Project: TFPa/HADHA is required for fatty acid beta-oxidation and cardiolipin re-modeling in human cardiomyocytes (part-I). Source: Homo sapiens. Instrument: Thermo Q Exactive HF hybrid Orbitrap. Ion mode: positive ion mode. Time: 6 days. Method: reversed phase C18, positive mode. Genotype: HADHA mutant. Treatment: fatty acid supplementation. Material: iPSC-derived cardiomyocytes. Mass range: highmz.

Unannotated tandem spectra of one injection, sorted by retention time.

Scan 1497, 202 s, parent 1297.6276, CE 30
# INTENSE (over 20%)
907.3474
# MODERATE (5 to 20%)
304.2001 710.8016
# FAINT (up to 5%)
85.8758 108.8481 151.9122 156.0331 304.2326 1021.6431

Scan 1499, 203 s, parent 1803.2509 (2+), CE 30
# INTENSE (over 20%)
304.2073 907.3546
# MODERATE (5 to 20%)
112.3049 236.4441 342.5611 711.2222 711.3468 908.3489 1466.2183 1983.4398 2370.2217 2524.5376

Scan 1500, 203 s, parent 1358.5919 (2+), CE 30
# INTENSE (over 20%)
169.9251 201.8829 304.2009 506.3233 2399.0139

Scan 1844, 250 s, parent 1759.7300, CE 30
# INTENSE (over 20%)
891.3544 892.3577
# MODERATE (5 to 20%)
415.1429
# FAINT (up to 5%)
99.0351 99.1465

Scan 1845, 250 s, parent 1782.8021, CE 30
# INTENSE (over 20%)
91.0542 119.0855 869.3724 870.3755
# MODERATE (5 to 20%)
120.0890 226.9869 263.0829 341.1310 395.2368 539.1774 633.2214 673.2495 751.2950 752.2945
# FAINT (up to 5%)
83.0490 96.5927 96.7045 223.0512 277.1577 304.2036 342.1319 381.1623 555.1684 791.3218 792.3244

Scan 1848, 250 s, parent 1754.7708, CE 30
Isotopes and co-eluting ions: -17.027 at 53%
# INTENSE (over 20%)
91.0542 119.0855 869.3723 870.3756
# MODERATE (5 to 20%)
120.0889 223.0518 226.9869 263.0832 341.1301 395.2368 555.1697 633.2170 673.2480 674.2502 751.2949 752.2993
# FAINT (up to 5%)
83.0490 92.0576 96.5926 96.7041 277.1582 315.1140 317.1882 342.1331 365.2263 380.2125 381.1627 396.2393 459.2089 515.1382 539.1749 556.1707 634.2204 791.3246 792.3287

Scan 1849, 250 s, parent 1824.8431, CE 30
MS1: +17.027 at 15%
# INTENSE (over 20%)
88.1121
# FAINT (up to 5%)
89.1154 119.0857 869.3715 870.3680

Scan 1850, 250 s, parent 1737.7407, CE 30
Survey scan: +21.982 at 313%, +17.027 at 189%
# INTENSE (over 20%)
91.0542 119.0855 869.3721 870.3754
# MODERATE (5 to 20%)
83.0491 120.0889 223.0518 226.9867 263.0831 341.1299 395.2368 539.1741 633.2178 673.2477 751.2936 752.2974
# FAINT (up to 5%)
92.0575 96.5926 96.7041 244.9967 277.1586 315.1128 365.2263 381.1622 396.2404 459.2081 479.1350 515.1373 540.1780 555.1672 557.1880 634.2177 674.2482 791.3261 792.3281

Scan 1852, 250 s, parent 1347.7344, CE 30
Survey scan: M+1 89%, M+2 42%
# INTENSE (over 20%)
891.3547
# FAINT (up to 5%)
99.0349 304.1982 415.1419

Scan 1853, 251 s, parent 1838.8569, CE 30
# INTENSE (over 20%)
102.1277
# MODERATE (5 to 20%)
103.1309 119.0854 869.3704 870.3766
# FAINT (up to 5%)
85.1013 304.2072

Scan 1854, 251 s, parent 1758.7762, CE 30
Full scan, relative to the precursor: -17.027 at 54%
# INTENSE (over 20%)
91.0543 119.0855 120.0889 870.3763 871.3793 872.3807
# MODERATE (5 to 20%)
92.0575 223.0515 226.9877 263.0840 264.0874 304.2115 341.1284 342.1326 395.2375 396.2391 634.2150 635.2231 752.2974 753.3000 869.3723 873.3815
# FAINT (up to 5%)
121.0918 277.1567 278.1624 556.1719 674.2488 675.2501 754.2966 793.3232 794.3331

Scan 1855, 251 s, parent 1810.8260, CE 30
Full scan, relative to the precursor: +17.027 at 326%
# INTENSE (over 20%)
74.0964 119.0854 869.3720 870.3721
# MODERATE (5 to 20%)
91.0544 304.1972 313.3161
# FAINT (up to 5%)
72.8522 710.8765 751.3022

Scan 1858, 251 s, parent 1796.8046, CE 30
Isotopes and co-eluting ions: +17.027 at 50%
# INTENSE (over 20%)
119.0854 304.2173 869.3631 870.3711
# MODERATE (5 to 20%)
75.5344 76.0011 76.3745 86.0424 91.0544 95.0704 100.0731 112.0216 118.6088 202.2944 296.6172 336.0208 427.4070 538.8608 539.1741 599.0135 831.4385 901.1250 1022.9737

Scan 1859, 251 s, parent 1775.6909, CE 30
# INTENSE (over 20%)
304.2084 907.3262 908.3307
# MODERATE (5 to 20%)
71.4400 78.0545 163.8749 297.2306 516.4083 541.7045 891.3392 1654.6241 1655.3282

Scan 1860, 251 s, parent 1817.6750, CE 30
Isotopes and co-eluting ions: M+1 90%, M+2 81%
# INTENSE (over 20%)
891.3549
# MODERATE (5 to 20%)
304.1926
# FAINT (up to 5%)
115.6283 119.7415 138.5380 165.9277 256.3020 284.0077 385.5620 415.1366 710.9237 949.2998

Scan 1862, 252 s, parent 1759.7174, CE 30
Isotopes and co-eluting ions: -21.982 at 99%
# INTENSE (over 20%)
891.3541 892.3573
# MODERATE (5 to 20%)
415.1428
# FAINT (up to 5%)
99.0350 99.1464 499.1992

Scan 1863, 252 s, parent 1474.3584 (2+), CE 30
# INTENSE (over 20%)
86.0962 304.2131
# MODERATE (5 to 20%)
70.9686 147.3241 187.5583 221.1187 261.3595 341.3391 360.1583

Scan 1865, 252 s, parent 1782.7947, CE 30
# INTENSE (over 20%)
91.0542 119.0855 869.3720 870.3754
# MODERATE (5 to 20%)
120.0888 223.0515 226.9867 263.0833 341.1295 395.2366 539.1733 555.1675 633.2167 673.2468 751.2955
# FAINT (up to 5%)
83.0491 96.5926 96.7041 277.1584 342.1344 365.2266 381.1615 396.2396 459.2094 515.1399 540.1769 556.1730 634.2191 674.2491 752.2994 791.3298 792.3271

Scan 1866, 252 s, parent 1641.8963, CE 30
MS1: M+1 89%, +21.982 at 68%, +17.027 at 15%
# INTENSE (over 20%)
91.0543 119.0857 304.2238 337.2733 339.2901 713.7245 869.3680 886.0884
# MODERATE (5 to 20%)
71.6682 81.0698 120.6485 276.7234 325.6922 479.7995 596.6229 730.5917

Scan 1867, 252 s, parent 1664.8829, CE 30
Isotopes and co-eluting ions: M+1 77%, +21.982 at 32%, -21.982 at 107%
# INTENSE (over 20%)
120.9658 304.2049 337.2730 339.2874 457.2299 459.2462 795.5043 796.5228
# MODERATE (5 to 20%)
91.0131 210.9914 222.7348 419.0207 458.2345 460.2479

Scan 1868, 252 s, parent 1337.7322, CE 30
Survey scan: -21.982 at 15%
# INTENSE (over 20%)
891.3536
# MODERATE (5 to 20%)
304.1984
# FAINT (up to 5%)
80.9596 99.0359 126.8780 220.2139 251.0798 304.2326 509.8290 710.8137 943.4447 1114.0377

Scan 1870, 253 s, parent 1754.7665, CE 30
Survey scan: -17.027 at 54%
# INTENSE (over 20%)
91.0542 119.0855 869.3722 870.3758
# MODERATE (5 to 20%)
120.0889 223.0525 226.9866 263.0829 277.1582 341.1300 395.2369 555.1679 633.2159 673.2459 751.2939
# FAINT (up to 5%)
83.0490 92.0575 315.1155 317.1912 342.1338 365.2282 381.1629 396.2411 459.2107 515.1406 539.1735 634.2224 674.2472 752.2971 791.3265 792.3295

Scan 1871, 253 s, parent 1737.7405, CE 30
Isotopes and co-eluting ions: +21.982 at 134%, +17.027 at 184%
# INTENSE (over 20%)
91.0542 119.0855 869.3721 870.3759
# MODERATE (5 to 20%)
83.0492 120.0889 223.0517 226.9869 263.0834 341.1301 395.2370 539.1738 633.2164 751.2980
# FAINT (up to 5%)
92.0574 277.1588 304.1975 381.1608 396.2415 459.2076 479.1382 540.1774 555.1680 557.1879 634.2183 673.2465 752.2936 791.3275 792.3268

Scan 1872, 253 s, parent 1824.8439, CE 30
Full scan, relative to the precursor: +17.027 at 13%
# INTENSE (over 20%)
88.1121
# FAINT (up to 5%)
89.1154 119.0857 869.3734 870.3786

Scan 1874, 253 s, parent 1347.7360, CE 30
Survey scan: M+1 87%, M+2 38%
# INTENSE (over 20%)
891.3539
# FAINT (up to 5%)
99.0347 304.1996 415.1402

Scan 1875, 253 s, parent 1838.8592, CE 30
# INTENSE (over 20%)
102.1278
# MODERATE (5 to 20%)
103.1313 869.3685 870.3705
# FAINT (up to 5%)
85.1011 119.0854 304.1918 304.2328 713.8439

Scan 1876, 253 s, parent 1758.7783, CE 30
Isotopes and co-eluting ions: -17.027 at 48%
# INTENSE (over 20%)
91.0542 119.0855 304.2177 870.3751 871.3780 872.3764
# MODERATE (5 to 20%)
84.1909 91.9469 120.0888 129.7460 164.3779 253.6893 285.7569 289.6883 302.0620 320.5617 322.8615 873.3812 1700.6140

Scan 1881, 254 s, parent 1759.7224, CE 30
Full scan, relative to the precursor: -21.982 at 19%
# INTENSE (over 20%)
891.3547 892.3581
# FAINT (up to 5%)
99.0355 99.1467 304.1949 415.1405 891.1513 892.5643

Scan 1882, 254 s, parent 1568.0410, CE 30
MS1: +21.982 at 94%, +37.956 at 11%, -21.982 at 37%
# INTENSE (over 20%)
120.9663 304.2214 337.2768 339.2878 457.2320 459.2476 795.5093
# MODERATE (5 to 20%)
74.3499 102.9338 162.7900 200.4198 304.1880 370.5417 487.1252 1402.4677 1523.4987

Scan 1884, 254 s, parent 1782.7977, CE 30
# INTENSE (over 20%)
91.0542 119.0857 304.2271 869.3647 870.3776
# MODERATE (5 to 20%)
100.1108 103.1805 104.5952 114.7400 168.1578 250.6267 263.0829 576.5797 584.5574 817.4957 1066.6316 1289.0667

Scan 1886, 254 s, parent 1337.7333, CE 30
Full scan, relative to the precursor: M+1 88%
# INTENSE (over 20%)
891.3532
# MODERATE (5 to 20%)
304.2166
# FAINT (up to 5%)
111.0843 214.2073 251.0275 380.8571 711.0164 891.1547

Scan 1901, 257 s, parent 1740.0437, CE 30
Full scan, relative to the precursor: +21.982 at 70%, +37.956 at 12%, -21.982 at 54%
# INTENSE (over 20%)
283.0188 621.4850 881.5109
# MODERATE (5 to 20%)
286.9900 304.2303
# FAINT (up to 5%)
70.4584 95.0854 98.4349 116.1627 231.1479 304.1900 313.2746 391.5302 394.5404 599.5029 710.8167 1009.6790

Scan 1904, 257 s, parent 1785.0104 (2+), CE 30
# INTENSE (over 20%)
286.9903 903.4980 904.4979 1785.0055
# MODERATE (5 to 20%)
304.2097
# FAINT (up to 5%)
75.1950 83.2222 93.6277 109.0274 152.4984 268.9795 287.9931 304.9999 399.8468 437.2079 713.8002 1563.4261 1676.8896 1777.0275 2497.8113 2920.8472 3057.2141

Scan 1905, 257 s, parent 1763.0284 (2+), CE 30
# INTENSE (over 20%)
286.9903 903.4961 904.5009
# MODERATE (5 to 20%)
283.0205 304.2101
# FAINT (up to 5%)
83.0720 129.2145 287.0262 287.9946 598.4162 882.5252 1095.7847 1376.7871 1847.1619 2348.8958 2467.4517 3383.2854

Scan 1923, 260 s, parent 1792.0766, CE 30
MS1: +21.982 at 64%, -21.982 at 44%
# INTENSE (over 20%)
283.0188 907.5301 908.5312
# MODERATE (5 to 20%)
203.0523 284.0212 304.2085 647.5016 648.5050
# FAINT (up to 5%)
79.0541 81.0697 282.9828 286.9898 339.2892 625.5149 713.8821

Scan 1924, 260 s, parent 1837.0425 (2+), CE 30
# INTENSE (over 20%)
286.9901 929.5134 930.5142
# MODERATE (5 to 20%)
1837.0250
# FAINT (up to 5%)
246.4084 268.9787 287.0261 287.9940 304.1935 304.2305 305.0011 463.2219 1792.1108

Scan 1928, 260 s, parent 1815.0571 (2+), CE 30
# INTENSE (over 20%)
286.9903 929.5133 930.5165
# MODERATE (5 to 20%)
283.0195 287.9938 304.2278 305.0019 907.5233
# FAINT (up to 5%)
647.4976 713.8109 908.5275

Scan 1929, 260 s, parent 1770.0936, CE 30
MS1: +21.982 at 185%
# INTENSE (over 20%)
339.2897 625.5189 626.5217
# MODERATE (5 to 20%)
79.0539 81.0698 91.0540 93.0698 95.0853 105.0698 119.0856 121.1013 133.1012 304.2040 340.2917
# FAINT (up to 5%)
72.9239 83.0858 97.0403 97.1008 107.0854 109.1011 116.1168 135.0519 178.9008 203.1792 226.5806 246.4198 265.2516 269.2266 269.2891 304.2399 337.6346 402.0793 752.4664 973.0340

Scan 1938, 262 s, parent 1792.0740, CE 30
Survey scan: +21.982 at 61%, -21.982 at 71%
# INTENSE (over 20%)
283.0190 647.5034 907.5303
# MODERATE (5 to 20%)
304.2220 625.5187
# FAINT (up to 5%)
203.0536 265.0067 339.2915

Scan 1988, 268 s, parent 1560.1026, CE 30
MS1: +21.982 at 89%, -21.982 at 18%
# INTENSE (over 20%)
184.0733 780.5533
# MODERATE (5 to 20%)
86.0964
# FAINT (up to 5%)
71.6401 125.0002 304.1883 304.2287 977.5784
